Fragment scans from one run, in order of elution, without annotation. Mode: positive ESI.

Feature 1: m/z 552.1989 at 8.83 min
ions:
  167.0550: 8
  207.0346: 9
  223.0638: 78
  224.0648: 21
  225.0426: 85
  226.0418: 17
  227.0345: 8
  239.0953: 27
  240.0970: 8
  266.9990: 8
  268.9809: 6
  281.0533: 15
  283.0328: 8
  285.0101: 57
  286.0102: 11
  287.0081: 5
  297.0821: 6
  299.0621: 100
  300.0632: 28
  301.0599: 12
  303.0244: 12
  304.0205: 6
  305.0184: 5
  341.0182: 4
  355.0703: 68
  356.0719: 23
  357.0687: 13
  358.0635: 5
  359.0295: 23
  360.0298: 11
  361.0270: 4
  371.1027: 8
  372.1026: 4
  373.0805: 9
  374.0802: 5
  550.6296: 11

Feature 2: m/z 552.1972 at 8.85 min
ions:
  167.0542: 16
  207.0308: 3
  223.0639: 81
  224.0644: 12
  225.0431: 84
  226.0426: 21
  227.0233: 5
  227.0376: 6
  239.0951: 30
  240.0949: 6
  266.9988: 10
  268.9804: 4
  281.0493: 13
  283.0316: 4
  285.0101: 45
  286.0130: 7
  287.0118: 7
  297.0856: 3
  299.0613: 100
  300.0611: 28
  301.0595: 14
  302.0574: 3
  303.0208: 16
  304.0209: 3
  341.0190: 4
  355.0708: 66
  356.0697: 25
  357.0675: 7
  359.0304: 19
  360.0310: 9
  371.0998: 6
  373.0789: 8
  374.0832: 4
  550.6254: 12

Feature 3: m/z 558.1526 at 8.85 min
ions:
  150.1395: 5
  169.0507: 11
  170.0569: 6
  171.0321: 6
  177.1283: 7
  178.1647: 6
  212.1319: 6
  220.1780: 6
  221.0849: 8
  223.0618: 22
  224.0592: 5
  225.0466: 13
  226.0367: 21
  227.0360: 19
  228.0373: 10
  237.2346: 8
  240.0992: 7
  241.0932: 15
  246.0432: 9
  277.1108: 5
  286.1615: 5
  287.0040: 13
  300.0662: 18
  301.0474: 10
  302.0593: 13
  303.0551: 6
  305.0162: 5
  306.0173: 5
  357.0695: 20
  358.0680: 16
  359.0598: 7
  360.0619: 6
  361.0227: 6
  389.1874: 5
  558.1568: 100

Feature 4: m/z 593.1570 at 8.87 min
ions:
  149.0450: 11
  167.0551: 33
  168.0554: 4
  221.0843: 7
  223.0632: 14
  225.0427: 33
  226.0439: 4
  239.0948: 62
  240.0966: 12
  241.0897: 8
  266.9991: 14
  267.9991: 5
  268.9828: 5
  281.0512: 16
  283.0285: 8
  285.0097: 99
  286.0089: 19
  287.0074: 14
  299.0618: 100
  300.0636: 19
  301.0576: 8
  303.0210: 24
  304.0215: 5
  305.0194: 3
  344.9766: 10
  345.9754: 3
  355.0698: 81
  356.0707: 31
  357.0688: 14
  373.0818: 9
  400.9857: 6
  415.0367: 4
  418.9962: 22
  419.9988: 7
  420.9936: 5

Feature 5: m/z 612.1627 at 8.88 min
ions:
  167.0556: 4
  207.0323: 4
  223.0629: 59
  224.0637: 14
  225.0415: 51
  226.0431: 9
  227.0396: 5
  239.0950: 3
  281.0492: 11
  285.0106: 14
  297.0818: 8
  299.0615: 100
  300.0616: 25
  301.0587: 11
  303.0190: 5
  355.0699: 54
  356.0703: 20
  357.0667: 10
  373.0810: 6

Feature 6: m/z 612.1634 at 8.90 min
ions:
  167.0552: 4
  207.0316: 6
  223.0632: 67
  224.0652: 16
  225.0429: 61
  226.0437: 12
  227.0351: 5
  281.0497: 12
  282.0571: 4
  285.0096: 15
  286.0099: 3
  297.0801: 6
  299.0620: 100
  300.0632: 25
  301.0622: 12
  303.0202: 7
  355.0693: 56
  356.0727: 15
  357.0649: 10
  359.0334: 3
  373.0772: 8

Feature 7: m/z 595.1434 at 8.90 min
ions:
  167.0557: 20
  168.0572: 9
  175.1440: 5
  221.0873: 4
  223.0638: 20
  224.0610: 8
  225.0430: 59
  226.0380: 5
  227.0343: 8
  237.0789: 4
  239.0958: 22
  240.0964: 6
  241.0876: 6
  269.9894: 4
  281.0529: 21
  282.0474: 4
  282.2850: 4
  283.0341: 5
  285.0113: 43
  286.0132: 15
  287.0208: 4
  295.2834: 4
  299.0619: 100
  300.0602: 32
  301.0587: 15
  302.0707: 4
  303.0175: 18
  344.9760: 5
  345.9842: 5
  355.0689: 40
  356.0726: 13
  357.0720: 10
  373.0822: 12
  400.9886: 4
  419.0025: 22
  419.9946: 6

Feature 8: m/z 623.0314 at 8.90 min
ions:
  125.9889: 4
  204.9743: 4
  248.9810: 3
  269.9391: 4
  274.9302: 4
  287.9465: 8
  288.9329: 5
  289.9474: 5
  290.9302: 4
  291.9387: 5
  309.9539: 4
  311.9471: 6
  329.9591: 5
  331.9502: 13
  333.9473: 6
  351.9586: 12
  353.9545: 7
  371.9749: 3
  391.9799: 5
  393.9694: 25
  394.9789: 3
  395.9654: 5
  413.9767: 13
  415.9740: 20
  416.9693: 5
  455.9861: 17
  457.9836: 4
  475.9911: 21
  477.9869: 43
  478.9913: 4
  494.0042: 3
  540.0054: 100
  541.0057: 10
  558.0173: 37
  559.0121: 4
  623.0298: 96

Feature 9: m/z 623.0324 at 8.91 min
ions:
  125.9923: 6
  269.9402: 5
  274.9326: 6
  287.9499: 5
  289.9413: 6
  290.9257: 5
  292.9244: 5
  307.9554: 4
  311.9456: 4
  329.9615: 4
  331.9518: 16
  333.9456: 6
  351.9577: 6
  352.9523: 4
  353.9492: 6
  373.9615: 8
  393.9710: 25
  395.9675: 6
  411.9789: 5
  413.9743: 15
  414.9718: 5
  415.9709: 12
  455.9888: 19
  457.9826: 9
  475.9980: 22
  477.0022: 5
  477.9899: 49
  478.9848: 4
  493.9922: 4
  540.0074: 100
  541.0109: 15
  558.0186: 38
  559.0154: 4
  623.0326: 85

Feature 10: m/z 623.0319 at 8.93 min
ions:
  245.9381: 4
  247.9323: 4
  269.9390: 6
  274.9350: 3
  287.9495: 8
  289.9464: 9
  291.9363: 3
  309.9579: 3
  329.9554: 5
  331.9558: 11
  351.9646: 10
  352.9507: 3
  353.9575: 6
  373.9634: 5
  393.9730: 29
  394.9741: 4
  395.9672: 6
  411.9794: 3
  413.9778: 20
  415.9750: 17
  416.9563: 3
  433.9893: 3
  455.9845: 23
  457.9899: 6
  475.9951: 24
  476.9998: 3
  477.9903: 34
  478.9802: 7
  494.0045: 5
  540.0085: 100
  541.0113: 14
  558.0191: 33
  559.0231: 4
  602.0278: 4
  623.0342: 91

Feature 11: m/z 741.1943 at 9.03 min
ions:
  147.0650: 4
  149.0445: 14
  167.0547: 39
  168.0556: 5
  221.0843: 6
  225.0423: 23
  226.0442: 4
  239.0943: 31
  240.0959: 7
  281.0505: 16
  282.0523: 4
  285.0088: 10
  299.0612: 100
  300.0619: 24
  301.0600: 13
  341.0186: 8
  343.0034: 3
  344.9764: 17
  345.9760: 5
  355.0692: 15
  356.0698: 5
  359.0280: 52
  360.0284: 15
  361.0270: 9
  415.0362: 21
  416.0365: 8
  417.0331: 5
  429.0891: 7

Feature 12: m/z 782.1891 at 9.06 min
ions:
  149.0451: 3
  167.0538: 5
  184.0741: 4
  223.0640: 11
  224.0656: 8
  225.0618: 5
  227.0550: 3
  241.0885: 3
  285.0079: 9
  286.0080: 4
  287.0059: 5
  299.0627: 21
  300.0649: 11
  301.0595: 7
  302.0606: 5
  303.0189: 3
  355.0687: 18
  356.0711: 23
  357.0687: 31
  358.0690: 9
  359.0285: 14
  359.0620: 5
  360.0282: 9
  361.0279: 13
  362.0249: 6
  371.0989: 3
  372.1074: 5
  373.0973: 7
  374.0921: 3
  375.0799: 6
  429.0881: 4
  430.0913: 6
  431.0883: 5
  432.0937: 4
  447.1173: 3
  782.1864: 100

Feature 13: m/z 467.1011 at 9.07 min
ions:
  140.0664: 2
  151.0443: 3
  163.1473: 2
  167.0560: 8
  169.0489: 4
  174.1406: 2
  175.1420: 2
  181.0966: 2
  188.0334: 2
  189.1188: 2
  189.1646: 2
  194.1147: 2
  204.0652: 2
  217.1578: 2
  224.0657: 2
  265.1428: 2
  281.0598: 2
  285.0256: 2
  300.0763: 2
  301.0606: 2
  303.0486: 2
  343.9855: 2
  359.0235: 2
  360.0268: 4
  361.0244: 7
  362.0280: 3
  363.0406: 2
  419.2464: 2
  467.1026: 100

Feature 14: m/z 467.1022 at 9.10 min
ions:
  141.0736: 3
  147.1229: 2
  169.0564: 2
  170.0574: 3
  180.1031: 2
  205.1268: 2
  207.1400: 2
  209.0238: 2
  224.0589: 2
  226.0423: 3
  227.0383: 4
  231.0556: 2
  233.1351: 2
  284.0222: 2
  294.1473: 3
  300.0658: 5
  327.0111: 2
  343.0198: 2
  346.9821: 2
  349.1692: 2
  360.0282: 2
  361.0337: 5
  362.0196: 3
  363.0211: 2
  412.2213: 2
  467.0993: 100

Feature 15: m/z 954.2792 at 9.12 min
ions:
  128.0473: 8
  132.1050: 16
  167.0558: 8
  183.1064: 9
  223.0622: 54
  224.0695: 14
  225.0450: 22
  226.0443: 9
  239.0966: 14
  281.0522: 15
  285.0121: 17
  297.0816: 35
  299.0622: 54
  300.0623: 33
  344.9760: 11
  355.0715: 100
  356.0694: 48
  357.0635: 23
  359.0311: 37
  361.0343: 11
  371.1017: 34
  372.1028: 10
  373.0788: 14
  373.1042: 10
  374.0933: 9
  419.9944: 14
  429.0917: 41
  430.0930: 32
  445.1207: 14
  446.1212: 12
  654.8998: 16
  668.9550: 22
  669.9775: 11
  688.0010: 9
  773.0400: 9
  952.2050: 8

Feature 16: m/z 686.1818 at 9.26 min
ions:
  167.0552: 5
  223.0635: 79
  224.0641: 17
  225.0425: 48
  226.0433: 8
  227.0392: 6
  264.2679: 4
  266.9993: 3
  281.0514: 12
  282.0515: 3
  282.2787: 12
  285.0090: 24
  286.0092: 6
  287.0062: 4
  297.0814: 11
  299.0613: 100
  300.0624: 26
  300.2881: 5
  301.0601: 12
  303.0216: 7
  355.0687: 79
  356.0698: 28
  357.0664: 16
  359.0289: 19
  360.0302: 6
  361.0271: 4
  371.0987: 12
  372.0987: 3
  373.0830: 7
  429.0880: 15
  430.0887: 5
  431.0885: 3
  666.6325: 4

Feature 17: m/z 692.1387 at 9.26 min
ions:
  167.0552: 2
  223.0628: 11
  224.0649: 9
  225.0587: 10
  226.0453: 6
  227.0388: 6
  228.0418: 2
  281.0488: 2
  283.0525: 1
  285.0113: 3
  286.0157: 2
  287.0026: 2
  298.0847: 1
  299.0610: 11
  300.0640: 10
  301.0580: 14
  302.0589: 8
  303.0644: 3
  355.0711: 6
  356.0694: 7
  357.0685: 14
  358.0711: 5
  359.0302: 2
  359.0711: 3
  360.0307: 3
  361.0265: 5
  362.0285: 2
  372.1028: 2
  373.1005: 3
  374.0979: 2
  375.0870: 3
  429.0782: 1
  430.0964: 1
  431.0939: 2
  432.0934: 3
  692.1412: 100

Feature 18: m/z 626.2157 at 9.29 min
ions:
  167.0549: 18
  223.0642: 69
  224.0650: 11
  225.0434: 62
  226.0426: 10
  227.0367: 6
  239.0919: 3
  267.0024: 6
  268.9821: 5
  281.0531: 10
  285.0104: 56
  286.0103: 13
  287.0112: 8
  297.0801: 5
  299.0617: 100
  300.0631: 27
  301.0600: 13
  303.0208: 20
  304.0209: 6
  341.0146: 5
  343.0029: 4
  355.0691: 81
  356.0707: 27
  357.0661: 18
  359.0270: 41
  360.0277: 9
  361.0243: 6
  371.1002: 9
  372.1025: 4
  373.0931: 6
  374.0873: 3
  429.0930: 6
  430.0880: 4
  623.0328: 7
  624.0438: 3

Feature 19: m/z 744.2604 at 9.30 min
ions:
  167.0544: 19
  168.0591: 8
  181.0744: 12
  195.0084: 7
  221.0833: 7
  223.0626: 14
  225.0382: 31
  226.0439: 9
  237.0793: 97
  238.0808: 31
  239.0928: 24
  267.0043: 12
  281.0492: 11
  285.0060: 38
  286.0128: 21
  287.0070: 9
  299.0635: 55
  300.0614: 18
  301.0652: 13
  341.0184: 19
  342.0250: 8
  343.0097: 15
  355.0690: 78
  356.0742: 36
  357.0637: 28
  359.0279: 100
  360.0263: 25
  361.0314: 24
  371.0971: 17
  372.0963: 11
  373.0811: 10
  415.0310: 14
  429.0912: 47
  431.0807: 10
  467.1001: 17
  541.1193: 8

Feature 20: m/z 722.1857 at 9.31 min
ions:
  167.0557: 12
  223.0641: 20
  225.0442: 17
  225.0585: 18
  227.0432: 11
  237.0791: 78
  238.0808: 41
  239.0797: 49
  240.0789: 19
  285.0074: 19
  286.0110: 15
  287.0075: 19
  299.0644: 39
  300.0691: 17
  301.0595: 30
  302.0644: 17
  343.0177: 8
  355.0718: 31
  356.0704: 38
  357.0696: 56
  358.0704: 19
  359.0289: 25
  359.0644: 21
  360.0289: 33
  361.0258: 57
  362.0262: 18
  363.0244: 11
  371.1049: 9
  373.0997: 11
  374.0826: 10
  375.0944: 9
  430.0885: 9
  431.0829: 13
  432.0988: 8
  433.0872: 9
  722.1872: 100

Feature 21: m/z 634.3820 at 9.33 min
ions:
  234.9391: 16
  252.9494: 100
  253.9488: 16
  254.9478: 10
  276.9841: 11
  294.9937: 4

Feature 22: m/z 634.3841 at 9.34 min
ions:
  234.9386: 16
  235.9380: 3
  252.9483: 100
  253.9480: 16
  254.9466: 9
  276.9842: 9

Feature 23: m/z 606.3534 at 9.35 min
ions:
  234.9395: 17
  252.9502: 100
  253.9508: 14
  254.9555: 7
  276.9838: 6

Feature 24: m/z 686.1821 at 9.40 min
ions:
  167.0521: 13
  168.0538: 5
  207.0269: 7
  223.0630: 89
  224.0670: 13
  225.0423: 49
  226.0438: 11
  227.0430: 8
  264.2622: 7
  270.9697: 4
  281.0524: 13
  282.2788: 15
  285.0122: 21
  286.0162: 4
  297.0841: 14
  299.0613: 100
  300.0628: 24
  300.2861: 13
  301.0628: 13
  304.0173: 6
  341.0153: 8
  355.0679: 34
  356.0672: 17
  357.0690: 8
  359.0299: 32
  360.0272: 10
  361.0467: 4
  371.0970: 8
  373.0757: 7
  375.0760: 6
  429.0882: 26
  430.0932: 4
  431.0908: 7
  432.0789: 5
  666.6389: 10
  667.6498: 5

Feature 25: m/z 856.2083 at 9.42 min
ions:
  167.0555: 4
  223.0629: 8
  224.0637: 3
  225.0563: 4
  227.0398: 2
  239.0940: 2
  285.0099: 7
  286.0092: 3
  287.0081: 5
  297.0834: 2
  299.0621: 12
  300.0621: 8
  301.0595: 9
  302.0600: 2
  355.0694: 20
  356.0705: 18
  357.0675: 25
  358.0688: 11
  359.0287: 10
  359.0630: 4
  360.0292: 7
  361.0253: 11
  362.0271: 4
  363.0231: 2
  371.1012: 7
  372.1039: 5
  373.0980: 8
  374.0970: 3
  375.0839: 3
  429.0902: 4
  430.0892: 4
  431.0870: 7
  432.0875: 3
  446.1209: 2
  447.1182: 3
  856.2075: 100

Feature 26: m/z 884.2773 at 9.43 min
ions:
  223.0622: 4
  299.0660: 5
  300.0622: 4
  301.0683: 3
  355.0717: 8
  356.0693: 8
  357.0675: 13
  358.0696: 5
  359.0300: 4
  359.0546: 3
  360.0290: 4
  361.0257: 6
  373.0939: 5
  431.0897: 4
  531.2339: 4
  543.1189: 3
  548.2376: 5
  549.2502: 18
  550.2581: 4
  577.2449: 3
  591.2570: 25
  592.2623: 7
  608.2651: 24
  609.2719: 100
  610.2745: 24

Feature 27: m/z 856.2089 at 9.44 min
ions:
  167.0549: 6
  169.0531: 2
  223.0622: 9
  224.0638: 3
  225.0523: 5
  226.0451: 2
  239.0948: 2
  285.0092: 9
  286.0094: 4
  287.0072: 6
  297.0826: 2
  299.0612: 15
  300.0620: 8
  301.0596: 11
  302.0579: 4
  303.0194: 2
  341.0180: 2
  355.0685: 25
  356.0694: 25
  357.0665: 30
  358.0662: 14
  359.0278: 11
  360.0270: 9
  361.0260: 13
  362.0258: 4
  371.0990: 8
  372.1010: 6
  373.0968: 10
  374.0952: 4
  375.0816: 3
  429.0883: 3
  430.0874: 5
  431.0870: 7
  432.0841: 4
  447.1150: 3
  856.2051: 100

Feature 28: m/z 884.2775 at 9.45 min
ions:
  531.2429: 5
  548.2444: 10
  549.2478: 19
  550.2542: 4
  559.2288: 4
  591.2599: 27
  592.2630: 5
  608.2632: 27
  609.2724: 100
  610.2733: 22

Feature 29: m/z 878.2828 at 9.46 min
ions:
  167.0538: 49
  223.0650: 50
  225.0446: 9
  226.0474: 8
  239.0929: 14
  249.1874: 10
  281.0535: 15
  285.0143: 33
  299.0636: 31
  300.0608: 14
  301.0591: 12
  303.0260: 9
  305.0140: 9
  355.0694: 100
  356.0708: 45
  357.0670: 41
  359.0318: 69
  360.0291: 22
  360.0627: 17
  371.1045: 68
  372.1024: 10
  373.0895: 25
  415.0469: 10
  429.0899: 56
  430.0725: 13
  431.0922: 11
  433.0809: 24
  436.0625: 9
  445.1129: 11
  467.1017: 34
  468.1057: 18
  541.1193: 66
  542.1271: 54
  543.1295: 11
  544.1151: 10
  594.9207: 10

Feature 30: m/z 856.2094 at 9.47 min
ions:
  167.0552: 8
  168.0554: 5
  223.0646: 15
  225.0579: 15
  226.0536: 6
  227.0431: 6
  240.0985: 6
  285.0143: 15
  286.0130: 7
  287.0173: 5
  288.0134: 7
  299.0586: 23
  300.0630: 25
  301.0593: 16
  302.0703: 5
  304.0266: 5
  305.0277: 9
  355.0689: 36
  356.0723: 36
  357.0691: 57
  358.0683: 21
  359.0332: 20
  360.0294: 14
  361.0268: 23
  362.0293: 15
  371.0985: 11
  372.1019: 5
  373.0855: 11
  374.1002: 9
  375.0851: 4
  419.0309: 4
  429.0964: 5
  430.0997: 6
  431.0881: 14
  445.1250: 5
  856.2111: 100

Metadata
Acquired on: maXis
Run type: blank
Method: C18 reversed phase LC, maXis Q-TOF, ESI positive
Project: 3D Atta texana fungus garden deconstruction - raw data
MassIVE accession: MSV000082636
